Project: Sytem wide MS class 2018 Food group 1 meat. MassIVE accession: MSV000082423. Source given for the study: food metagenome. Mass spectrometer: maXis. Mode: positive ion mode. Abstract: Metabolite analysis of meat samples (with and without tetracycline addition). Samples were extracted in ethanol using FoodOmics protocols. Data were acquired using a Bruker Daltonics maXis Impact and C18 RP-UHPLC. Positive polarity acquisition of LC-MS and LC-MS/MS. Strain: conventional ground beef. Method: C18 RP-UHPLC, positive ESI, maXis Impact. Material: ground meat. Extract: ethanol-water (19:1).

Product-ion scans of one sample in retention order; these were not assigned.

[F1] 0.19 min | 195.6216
83.0614 11
84.0818 12
93.0456 9
110.0713 100
152.0829 6
156.0763 15

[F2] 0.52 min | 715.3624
129.1036 8
186.1238 16
199.1071 7
204.1344 7
227.1034 16
229.1181 6
261.1199 4
261.1563 29
262.1608 7
284.1220 12
297.1542 4
315.1674 6
342.1326 4
390.1940 8
412.2176 20
413.2207 5
487.2504 100
488.2528 21
489.2501 5
512.2371 6
602.2709 9
715.3613 94

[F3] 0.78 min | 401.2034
70.0672 22
86.0982 7
129.1027 8
155.0808 5
169.1355 5
183.1481 12
185.0910 25
191.0659 7
213.0851 33
288.1195 100
289.1225 11
401.2052 8

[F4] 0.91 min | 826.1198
188.0706 26
189.0739 4
205.0971 13
622.0293 100
623.0308 16

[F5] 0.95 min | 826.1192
188.0698 26
189.0711 5
205.0974 15
622.0288 100
623.0317 16

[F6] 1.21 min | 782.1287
144.0807 100
145.0838 14
161.1069 20
622.0276 22

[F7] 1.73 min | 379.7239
84.0468 12
129.1035 17
130.0468 5
202.0834 100
203.0866 8
240.1328 8
353.2196 5

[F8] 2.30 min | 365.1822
70.0666 6
91.0551 18
119.0491 25
124.0869 100
125.0902 10
136.0756 99
137.0783 8
147.0441 9
180.0768 6
183.1488 12
190.0957 4
227.1133 55
228.1146 6
235.1188 16
253.1289 6
263.1143 9
264.0968 4
281.1250 16
321.1202 5
338.1472 8
356.1545 18

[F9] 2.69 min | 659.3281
141.1033 13
195.0760 28
199.1076 12
212.1028 86
227.1015 45
282.1090 16
298.1405 15
306.1075 13
323.1353 13
324.1201 49
326.1703 31
341.1440 100
342.1473 14
356.1443 27
399.1924 12
423.1917 22
427.1796 26
440.2120 79
441.2190 15
539.2849 27
540.2684 18
659.3270 38

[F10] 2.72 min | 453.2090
116.0701 6
120.0812 100
121.0854 17
129.0670 11
158.0906 5
159.0744 6
175.1185 18
177.1014 77
191.1145 5
195.0858 5
203.0644 5
205.0954 15
230.1466 5
255.1437 35
256.1486 11
272.1717 13
288.0814 11
288.1303 4
326.1835 7
343.2090 25
344.2112 10
359.1148 6

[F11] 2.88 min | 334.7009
70.0668 37
72.0820 12
84.0812 14
129.1008 19
130.0850 25
147.1119 49
156.1006 6
169.1322 8
183.1120 5
197.1273 4
199.1068 100
200.1097 10
201.1221 17
213.1223 5
226.1537 11
227.1019 98
228.1047 12
244.1640 98
245.1689 10
285.1668 11
326.1693 17

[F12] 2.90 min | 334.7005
70.0665 37
72.0820 17
84.0811 14
102.0544 6
110.0707 5
129.1012 23
130.0856 25
147.1113 43
156.0778 7
156.0993 4
169.1330 6
183.1123 5
199.1063 100
200.1092 10
201.1210 18
226.1528 14
227.1007 88
228.1032 8
244.1637 93
245.1666 11
285.1665 9
326.1688 15

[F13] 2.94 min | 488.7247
120.0802 100
121.0831 8
129.0649 6
129.1014 5
140.0812 5
141.1009 17
169.0955 17
175.1197 8
177.1009 13
205.0947 8
212.1376 5
226.1525 4
240.1327 4
255.1429 33
272.1696 9
276.1324 9
288.0821 9
337.1837 8
343.2060 26
344.2089 4
359.1193 6
458.2343 14

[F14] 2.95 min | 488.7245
70.0664 11
120.0798 100
121.0832 12
129.0645 7
129.1012 12
141.1011 23
158.0907 5
169.0955 24
175.1174 12
177.0998 13
191.1170 6
226.1543 5
240.1316 9
255.1427 29
272.1707 8
276.1329 6
288.0816 10
337.1836 12
343.2068 21
344.2101 5
408.2197 5
458.2335 9

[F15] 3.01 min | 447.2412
86.0964 48
129.1012 8
141.1009 5
156.1006 5
183.1113 9
201.1214 100
202.1243 10
219.1310 16
227.0992 5
229.1155 47
230.1189 5
316.1476 5

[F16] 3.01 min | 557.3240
72.0817 7
130.0488 13
147.0749 48
155.0797 10
169.1319 31
171.1114 55
185.1601 10
197.1263 37
199.1053 88
200.1110 9
260.1576 58
261.1599 13
280.1634 13
298.1730 100
299.1751 19
310.2081 20
340.1931 9
383.2617 14
411.2565 36
412.2551 7
456.2778 29
557.3232 62

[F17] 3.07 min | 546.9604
86.0961 24
141.1005 9
169.0951 14
183.1110 5
201.1208 53
202.1237 7
203.1360 10
229.1156 38
230.1173 5
231.0576 11
272.1555 4
316.1473 4
337.1824 5
344.1409 100
345.1436 18
411.2202 5
429.2292 9
457.2202 5

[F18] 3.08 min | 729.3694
195.0726 17
212.0995 88
213.1034 10
227.0978 38
229.1155 7
282.1049 8
306.1013 9
323.1321 12
324.1152 24
325.1216 8
326.1687 21
341.1419 100
342.1415 22
412.2089 8
423.1836 13
440.2102 71
441.2077 24
522.2440 9
539.2760 38
540.2751 10
640.3190 16
729.3723 33

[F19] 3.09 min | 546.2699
86.0962 40
183.1099 5
201.1206 58
202.1230 6
203.0631 7
203.1356 10
229.1146 41
230.1177 5
231.0582 13
298.1352 4
316.1457 4
344.1406 100
345.1437 18
411.2183 4
429.2290 9

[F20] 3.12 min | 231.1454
91.0537 9
93.0690 10
103.0531 22
111.0904 47
121.0630 100
122.0666 7
231.1451 23

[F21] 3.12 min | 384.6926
70.0679 8
72.0802 7
86.0965 10
110.0692 44
127.0482 23
127.0847 5
129.1005 16
141.1002 5
142.0848 6
145.0565 7
155.0793 7
156.0744 100
157.0772 7
169.0945 10
169.1306 11
183.1102 5
187.1065 8
201.1203 8
215.1343 10
226.1153 6
243.1299 9
255.1412 15

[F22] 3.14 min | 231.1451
91.0534 10
93.0689 12
103.0531 24
111.0904 51
121.0628 100
122.0666 6
231.1452 17

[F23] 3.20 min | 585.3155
86.0960 34
130.0478 12
147.0740 48
171.0735 8
183.1461 11
185.0890 54
186.0918 5
196.0571 21
199.1772 6
211.1405 10
213.0835 100
214.0866 10
260.1561 45
261.1591 6
298.1712 13
308.1554 10
326.1658 97
327.1689 18
411.2537 6
439.2490 21
440.2517 6
585.3152 13

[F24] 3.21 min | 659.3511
70.0662 14
141.0995 63
169.0945 100
222.1203 10
226.1515 11
240.1308 33
266.1449 27
309.1872 14
323.2009 15
337.1818 86
338.1840 18
364.1976 27
364.6988 13
408.2188 24
434.2343 14
448.2420 36
448.7440 19
505.2685 32
532.2854 17
576.3053 33
577.3109 14
630.3359 19

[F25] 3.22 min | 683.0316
70.0666 15
141.1000 63
169.0952 100
170.0984 11
240.1313 45
266.1459 33
309.1879 17
311.1686 14
323.2030 14
337.1830 90
338.1858 18
364.1999 17
408.2213 14
448.2419 21
448.7439 13
505.2710 43
506.2743 12
532.2855 13
532.7880 10
630.3383 11
673.3613 24
674.3624 9

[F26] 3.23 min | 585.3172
86.0966 35
129.1012 15
130.0486 15
136.0750 10
145.0942 10
147.0743 46
171.0715 11
183.1469 16
185.0898 59
196.0583 28
211.1422 18
213.0841 97
214.0873 13
226.1180 11
245.0729 11
260.1566 45
308.1583 12
326.1675 100
327.1698 21
357.2061 10
439.2487 19
585.3193 12

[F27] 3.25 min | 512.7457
127.0852 11
129.1003 9
130.0845 7
136.0734 11
142.0846 24
147.1104 14
159.0773 6
169.0959 8
170.0807 6
171.0748 6
172.0691 7
183.1472 14
187.1051 100
188.1075 8
211.1422 6
215.0992 8
228.1307 5
273.1150 13
300.1867 7
310.1723 21
311.1757 6
425.1985 10

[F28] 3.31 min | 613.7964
86.0961 30
110.0701 18
116.0708 4
136.0736 5
185.0899 9
185.1627 100
186.1660 12
201.1216 10
203.0993 6
213.1566 62
214.1613 9
229.1145 9
239.1099 20
245.0747 8
270.1168 38
316.1306 9
326.2369 4
371.1633 30
372.1687 5
507.7227 6
527.2503 12
613.7955 5

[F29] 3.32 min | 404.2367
70.0663 58
84.0819 26
86.0959 22
115.0849 20
116.0686 22
120.0793 30
126.0542 20
129.1008 79
130.0853 26
155.1151 19
169.1315 100
185.0535 20
195.1098 24
197.1259 52
199.1041 24
217.1332 32
218.1466 27
226.1516 41
227.1006 31
244.1623 35
315.1997 27
341.2140 21

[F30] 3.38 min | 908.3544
212.0995 23
230.1143 4
288.0791 14
296.1188 10
344.1446 4
376.1491 11
377.1491 4
393.1717 100
394.1751 26
508.1940 14
509.2027 5
516.1891 12
517.1939 5
727.2654 4
891.3309 5
908.3521 21
